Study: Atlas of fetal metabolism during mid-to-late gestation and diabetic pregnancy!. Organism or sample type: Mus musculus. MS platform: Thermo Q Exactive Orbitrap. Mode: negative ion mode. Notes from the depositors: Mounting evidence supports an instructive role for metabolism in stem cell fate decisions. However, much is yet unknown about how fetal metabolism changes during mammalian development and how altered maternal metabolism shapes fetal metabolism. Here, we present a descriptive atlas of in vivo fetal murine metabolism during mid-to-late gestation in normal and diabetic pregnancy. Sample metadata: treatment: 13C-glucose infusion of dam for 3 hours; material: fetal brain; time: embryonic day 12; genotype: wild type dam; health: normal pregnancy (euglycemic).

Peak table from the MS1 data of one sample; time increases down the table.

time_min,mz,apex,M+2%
9.65,407.0073,5.9e4,-
9.65,135.0240,5.8e4,-
9.65,313.0338,5.7e4,-
9.65,308.9772,5.4e4,-
9.65,524.9597,5.4e4,-
9.65,535.9457,4.6e4,-
9.65,346.0547,3.5e4,-
9.65,273.0121,3.2e4,-
9.65,317.0978,3.0e4,-
9.65,157.0490,2.9e4,-
9.65,830.4456,2.9e4,-
9.65,748.0521,2.6e4,-
9.65,295.0231,2.4e4,-
9.65,467.0426,2.4e4,-
9.65,561.9433,2.3e4,-
9.71,265.0417,2.0e5,-
9.71,260.0250,1.8e5,-
9.71,262.0317,1.7e5,-
9.71,261.0283,1.4e5,-
9.71,742.0661,1.1e5,-
9.71,549.9355,9.5e4,17
9.71,135.0695,8.2e4,-
9.71,356.9982,7.1e4,-
9.71,583.9635,6.1e4,-
9.71,263.0347,5.6e4,-
9.71,282.0279,4.5e4,-
9.71,309.5054,3.2e4,-
9.71,363.0185,3.1e4,-
9.71,198.9869,2.9e4,-
9.71,139.0055,2.6e4,-
9.71,663.8904,2.4e4,-
9.71,480.9685,2.3e4,-
9.71,565.9146,2.2e4,-
9.71,95.0035,2.2e4,-
9.71,239.0025,2.1e4,-
9.71,546.9364,2.0e4,-
9.71,360.0082,1.9e4,-
9.76,647.9141,5.9e4,-
9.76,373.0989,5.0e4,-
9.76,388.9643,4.9e4,-
9.76,393.0061,4.0e4,-
9.76,339.0350,3.3e4,-
9.76,538.9501,2.8e4,-
9.76,588.9357,1.9e4,-
9.76,636.9255,1.6e4,-
9.76,225.0142,1.6e4,-
9.81,274.1401,1.2e5,-
9.81,500.0807,9.9e4,-
9.81,302.1460,4.1e4,-
9.81,349.0530,4.1e4,-
9.81,407.0517,2.8e4,-
9.81,182.9467,2.4e4,-
9.81,396.0159,2.0e4,-
9.87,316.0331,1.6e5,-
9.87,511.1029,8.3e4,-
9.87,149.0076,4.4e4,-
9.87,262.9621,3.6e4,-
9.87,263.0411,2.4e4,-
9.87,145.0127,2.2e4,-
9.87,563.1102,1.8e4,-
9.87,282.9614,1.6e4,-
9.92,151.0365,2.2e5,-
9.92,461.0255,1.6e5,-
9.92,187.9943,1.4e5,-
9.92,489.0744,1.4e5,-
9.92,325.0640,1.1e5,-
9.92,607.1720,9.8e4,-
9.92,443.0149,8.3e4,-
9.92,130.0313,7.9e4,-
9.92,492.0842,6.5e4,-
9.92,423.0408,4.5e4,-
9.92,154.9734,3.6e4,-
9.92,495.1086,3.5e4,-
9.92,289.9938,3.2e4,-
9.92,326.9797,2.6e4,-
9.92,479.0359,2.4e4,-
9.92,475.0858,2.2e4,-
9.92,314.9043,2.0e4,-
9.92,198.9164,1.9e4,-
9.92,260.1241,1.8e4,-
9.92,265.9722,1.7e4,-
9.92,252.0381,1.5e4,-
9.97,330.0220,1.5e5,-
9.97,168.9797,8.2e4,-
9.97,195.0067,7.5e4,-
9.97,194.9046,6.0e4,-
9.97,252.9233,5.3e4,-
9.97,288.0828,5.2e4,-
9.97,158.9425,5.1e4,-
9.97,116.9269,3.9e4,-
9.97,516.0850,3.8e4,-
9.97,182.0083,3.4e4,-
9.97,234.9126,2.1e4,-
9.97,224.9147,1.9e4,-
9.97,196.9277,1.9e4,-
9.97,215.0550,1.9e4,-
9.97,286.0123,1.8e4,-
9.97,192.9183,1.7e4,-
9.97,226.9406,1.6e4,-
9.97,330.9005,1.6e4,-
9.97,176.9408,1.5e4,-
9.97,143.9141,1.4e4,-
10.03,211.9953,2.1e5,-
10.03,338.0650,1.5e5,-
10.03,390.9799,3.6e4,-
10.08,289.0669,1.8e5,-
10.08,96.9585,1.0e5,-
10.08,200.9850,1.0e5,-
10.08,182.9373,9.1e4,-
10.08,569.5494,7.7e4,-
10.08,118.9970,4.8e4,-
10.08,753.0801,4.0e4,-
10.08,271.0563,3.9e4,-
10.08,580.5398,3.0e4,-
10.08,618.5382,2.2e4,-
10.08,117.0542,1.5e4,-
10.08,174.0393,1.4e4,-
10.14,165.0390,2.2e5,-
10.14,306.0659,1.8e5,-
10.14,667.0622,1.7e5,53
10.14,731.0995,1.3e5,13
10.14,313.0030,1.1e5,-
10.14,655.1076,8.2e4,-
10.14,649.0957,6.7e4,31
10.14,333.0273,4.8e4,-
10.14,184.9663,4.8e4,-
10.14,318.0929,3.8e4,-
10.14,152.7868,2.7e4,-
10.14,184.0600,2.5e4,-
10.14,334.0251,2.4e4,-
10.14,641.1062,2.3e4,-
10.14,182.9761,2.3e4,-
10.14,88.0025,2.0e4,-
10.14,237.0905,1.6e4,-
10.14,152.5332,1.6e4,-
10.14,203.0549,1.5e4,-
10.14,94.9822,1.4e4,-
10.14,78.7922,1.3e4,-
10.19,320.0609,1.1e5,-
10.19,611.0900,6.4e4,-
10.19,205.0340,6.1e4,-
10.19,322.0678,4.6e4,-
10.19,822.2295,3.9e4,-
10.19,380.0137,3.9e4,-
10.19,293.5331,3.1e4,-
10.19,682.1091,2.8e4,-
10.19,254.9807,2.7e4,-
10.19,312.0066,2.7e4,-
10.19,182.9793,2.6e4,-
10.19,140.0702,2.6e4,-
10.19,306.5725,2.2e4,-
10.19,248.0225,1.5e4,-
10.19,807.0930,1.3e4,-
10.19,128.0702,1.2e4,-
10.24,262.9524,1.7e5,-
10.24,588.0726,1.5e5,-
10.24,744.0815,1.5e5,-
10.24,371.5370,1.0e5,-
10.24,175.9972,8.8e4,-
10.24,209.9747,8.2e4,-
10.24,356.3860,7.9e4,-
10.24,270.9381,6.8e4,-
10.24,307.1501,4.4e4,-
10.24,110.9684,3.8e4,-
10.24,156.0035,3.6e4,-
10.24,132.9934,3.5e4,-
10.24,267.0379,3.3e4,-
10.24,275.0875,3.2e4,-
10.24,184.9517,2.9e4,-
10.24,554.1204,2.7e4,-
10.24,182.9438,2.4e4,-
10.24,348.9140,2.2e4,-
10.24,182.9820,1.8e4,-
10.24,269.9417,1.7e4,-
10.24,671.1174,1.7e4,-
10.24,374.9850,1.5e4,-
10.24,671.0766,1.4e4,-
10.30,204.9977,2.3e5,-
10.30,610.1109,1.2e5,-
10.30,186.9636,9.9e4,-
10.30,287.9524,6.4e4,-
10.30,714.2419,5.8e4,-
10.30,184.9667,5.2e4,-
10.30,366.9255,4.4e4,-
10.30,228.9200,4.1e4,-
10.30,304.5520,4.0e4,-
10.30,465.9802,3.9e4,-
10.30,340.9293,3.4e4,-
10.30,289.9482,2.6e4,-
10.30,99.0069,2.2e4,-
10.30,201.0393,2.2e4,-
10.30,304.0777,2.0e4,-
10.30,720.1058,1.8e4,-
10.30,116.9814,1.7e4,-
10.35,201.1344,1.5e5,-
10.35,182.9353,1.1e5,-
10.35,169.9838,1.1e5,-
10.35,247.0562,9.0e4,-
10.35,246.0609,8.5e4,-
10.35,96.9476,6.0e4,-
